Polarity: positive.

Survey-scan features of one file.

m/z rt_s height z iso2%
628.524 1049 1.6e2 - -
772.599 1049 2.4e2 1 -
533.461 1050 1.9e2 - -
612.524 1050 1.7e2 - -
728.583 1050 2.9e2 1 -
618.558 1050 2.0e2 - -
630.541 1050 1.9e2 - -
567.496 1050 1.8e2 - -
451.389 1050 1.6e2 - -
594.575 1051 1.7e2 - -
607.542 1051 1.7e2 - -
684.560 1051 3.3e2 1 -
489.390 1051 2.3e2 - -
573.467 1051 2.2e2 - -
758.211 1051 1.9e2 - -
585.479 1051 1.9e2 - -
562.494 1051 1.8e2 - -
702.547 1051 1.7e2 - -
520.453 1051 1.7e2 - -
555.458 1052 1.6e2 - -
685.194 1052 4.3e2 - -
686.191 1052 3.6e2 1 24
606.553 1052 2.1e2 - -
576.510 1052 1.9e2 - -
700.588 1052 1.7e2 - -
640.530 1053 2.7e2 1 -
593.516 1053 2.0e2 - -
521.461 1053 1.8e2 - -
574.496 1053 1.7e2 - -
496.437 1053 1.6e2 - -
642.544 1053 1.6e2 - -
589.503 1053 1.6e2 - -
495.444 1053 1.6e2 - -
601.479 1053 2.1e2 - -
698.210 1053 2.1e2 1 59
573.460 1053 2.0e2 - -
578.529 1053 2.0e2 - -
684.192 1054 6.4e2 - -
608.553 1054 2.0e2 - -
636.593 1054 1.7e2 - -
611.509 1054 1.6e2 - -
489.398 1054 1.6e2 - -
523.481 1054 1.6e2 - -
596.506 1054 2.9e2 - -
597.505 1054 2.0e2 - -
552.492 1055 2.9e2 - -
566.515 1055 2.4e2 - -
592.538 1055 1.9e2 - -
601.490 1055 1.9e2 - -
624.588 1055 1.8e2 - -
102.126 1055 1.9e2 - -
557.452 1056 2.2e2 - -
513.408 1056 2.1e2 1 -
634.579 1056 2.0e2 - -
630.535 1056 1.6e2 - -
469.391 1056 2.4e2 - -
357.254 1057 2.0e2 1 -
570.454 1057 1.8e2 - -
401.280 1057 2.3e2 1 -
553.471 1058 2.0e2 - -
536.484 1058 1.7e2 - -
473.365 1058 1.8e2 - -
579.504 1059 1.9e2 - -
567.493 1059 1.8e2 - -
580.539 1059 1.9e2 - -
538.503 1059 1.8e2 - -
583.473 1059 1.6e2 - -
632.568 1060 1.7e2 - -
578.530 1060 1.9e2 - -
523.469 1060 1.9e2 - -
419.322 1060 1.8e2 - -
776.223 1060 1.7e2 1 62
536.479 1061 2.0e2 - -
566.526 1061 1.9e2 - -
537.493 1061 1.6e2 - -
451.384 1061 1.8e2 - -
602.522 1061 1.8e2 - -
642.540 1061 1.6e2 - -
578.520 1062 2.1e2 - -
564.519 1062 1.9e2 - -
501.401 1062 1.7e2 - -
594.570 1062 1.7e2 - -
599.502 1062 1.7e2 - -
549.491 1062 1.6e2 - -
461.370 1062 1.9e2 - -
574.493 1062 1.7e2 - -
592.554 1062 1.7e2 - -
569.466 1062 1.6e2 - -
640.547 1062 1.5e2 - -
463.386 1063 2.1e2 - -
571.467 1063 2.1e2 - -
561.483 1063 1.9e2 - -
496.442 1063 1.8e2 - -
548.480 1063 1.7e2 - -
699.583 1063 1.6e2 - -
658.514 1063 1.6e2 - -
503.414 1063 2.4e2 - -
489.399 1063 2.1e2 - -
515.416 1063 2.0e2 - -
606.572 1063 1.9e2 - -
603.516 1063 1.9e2 - -
559.470 1063 1.9e2 - -
605.528 1063 1.8e2 - -
453.398 1063 1.6e2 - -
588.512 1063 1.6e2 - -
519.445 1064 2.2e2 - -
493.432 1064 2.2e2 - -
509.458 1064 2.0e2 - -
609.541 1064 2.0e2 - -
563.496 1064 1.8e2 - -
473.367 1064 1.8e2 - -
686.577 1064 1.8e2 - -
575.498 1064 1.8e2 - -
541.438 1064 1.7e2 - -
505.430 1064 2.4e2 - -
620.566 1064 2.1e2 - -
522.469 1064 1.9e2 - -
421.340 1064 1.7e2 - -
562.504 1064 1.7e2 - -
633.549 1064 1.6e2 - -
648.608 1064 1.6e2 - -
447.352 1064 1.6e2 1 -
545.458 1065 2.2e2 - -
552.508 1065 2.2e2 - -
547.472 1065 2.1e2 - -
482.415 1065 2.0e2 - -
601.502 1065 1.8e2 - -
468.394 1065 1.7e2 - -
501.396 1065 1.7e2 - -
534.473 1065 1.6e2 - -
551.482 1065 2.3e2 - -
605.515 1065 2.0e2 - -
597.493 1065 1.9e2 - -
615.505 1065 1.8e2 - -
604.548 1065 1.7e2 - -
542.427 1065 1.7e2 - -
449.373 1065 1.7e2 - -
560.484 1065 1.6e2 - -
529.427 1066 2.5e2 - -
573.469 1066 2.5e2 - -
491.415 1066 2.4e2 - -
477.401 1066 2.3e2 - -
535.473 1066 2.2e2 - -
606.560 1066 2.0e2 - -
585.484 1066 1.9e2 - -
523.475 1066 1.9e2 - -
550.501 1066 1.8e2 - -
570.451 1066 1.8e2 - -
547.477 1066 1.8e2 - -
536.492 1066 1.7e2 - -
499.390 1066 1.7e2 - -
538.507 1066 1.7e2 - -
510.473 1066 1.6e2 - -
517.430 1066 2.5e2 - -
531.440 1066 2.5e2 - -
507.445 1066 2.5e2 - -
533.459 1066 2.4e2 - -
521.457 1066 2.4e2 - -
614.497 1066 2.2e2 - -
543.443 1066 2.1e2 - -
495.442 1066 2.1e2 - -
527.421 1066 2.1e2 - -
498.393 1066 2.1e2 - -
487.378 1066 2.0e2 - -
467.414 1066 1.8e2 - -
537.486 1066 1.8e2 - -
556.444 1066 1.7e2 - -
569.475 1066 1.6e2 - -
475.386 1067 2.3e2 - -
479.417 1067 2.1e2 - -
481.430 1067 1.7e2 - -
527.842 1067 1.5e2 - -
490.805 1069 1.5e3 1 -
338.865 1069 1.0e3 - -
346.893 1069 8.6e2 - -
467.792 1069 6.3e2 - -
289.848 1069 4.3e2 - -
143.958 1069 3.8e2 - -
488.814 1069 3.3e2 - -
336.867 1069 1.0e3 - -
102.506 1069 7.0e2 - -
190.975 1069 6.7e2 - -
105.961 1069 5.0e2 - -
103.505 1069 5.0e2 - -
112.015 1069 4.1e2 - -
104.505 1069 3.4e2 - -
194.975 1069 3.4e2 - -
107.960 1069 3.4e2 - -
184.983 1069 3.2e2 - -
312.880 1069 2.0e2 - -
140.997 1069 1.8e2 - -
141.918 1070 7.6e2 - -
153.947 1070 6.7e2 - -
143.917 1070 5.1e2 - -
184.947 1070 4.3e2 - -
145.922 1070 1.8e2 - -
223.985 1070 2.3e2 - -
172.952 1071 6.2e2 - -
131.928 1071 4.2e2 - -
144.980 1071 2.9e2 - -
133.927 1071 2.1e2 - -
241.881 1072 2.6e2 - -
110.015 1073 3.9e2 - -
149.951 1074 3.9e2 - -
182.979 1075 4.7e2 - -
154.986 1075 4.3e2 - -
151.949 1075 2.6e2 - -
295.876 1075 1.9e2 - -
130.964 1076 3.5e2 - -
111.975 1076 2.0e2 - -
158.957 1077 7.0e2 - -
139.966 1077 1.6e2 - -
128.950 1077 2.8e2 - -
113.957 1079 8.3e2 - -
258.879 1079 3.3e2 - -
287.879 1079 3.3e2 - -
141.952 1080 8.9e2 - -
287.883 1081 3.1e2 - -
159.966 1082 1.6e2 - -
246.857 1085 2.9e2 1 -
